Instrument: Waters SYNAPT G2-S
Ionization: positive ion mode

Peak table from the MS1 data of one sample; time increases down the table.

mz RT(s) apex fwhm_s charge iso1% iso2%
357.8419 1264 7.5e2 151 - - -
397.7949 1264 4.5e2 103 - - -
437.8193 1264 4.0e2 100 - - -
484.7612 1264 2.9e2 92 - - -
234.8641 1267 6.2e2 36 - - -
270.9064 1267 4.6e2 36 - - -
429.2382 1267 4.5e2 175 - - -
257.1466 1267 3.7e2 64 - - -
350.8880 1267 3.6e2 39 - - -
412.7996 1267 3.6e2 77 - - -
320.8595 1267 3.4e2 59 - - -
409.8218 1267 3.3e2 44 - - -
373.8145 1267 3.3e2 48 - - -
387.8423 1267 2.8e2 75 - - -
389.8038 1267 2.6e2 48 - - -
434.7835 1267 2.3e2 20 - - -
424.8938 1267 2.2e2 33 - - -
369.8342 1270 8.5e2 28 - - -
224.9111 1270 7.9e2 56 - - -
267.8760 1270 6.7e2 28 - - -
295.8353 1270 6.6e2 56 - - -
396.7906 1270 6.6e2 59 - - -
430.9132 1270 5.7e2 20 - - -
269.8759 1270 4.4e2 56 - - -
242.8815 1270 3.6e2 44 - - -
417.8094 1270 3.4e2 112 - - -
355.8038 1270 3.1e2 120 - - -
364.8219 1270 2.9e2 33 - - -
280.8698 1270 2.7e2 39 - - -
475.7718 1270 2.4e2 92 - - -
367.8020 1270 2.3e2 31 - - -
409.8116 1270 2.3e2 61 - - -
312.8401 1270 2.2e2 120 - - -
379.8235 1275 6.6e2 75 1 37 -
295.8701 1275 6.4e2 61 - - -
379.7908 1275 4.1e2 84 - - -
363.8134 1275 3.0e2 39 - - -
464.0787 1275 2.8e2 88 - - -
486.7587 1275 2.6e2 87 - - -
507.7479 1275 2.6e2 39 - - -
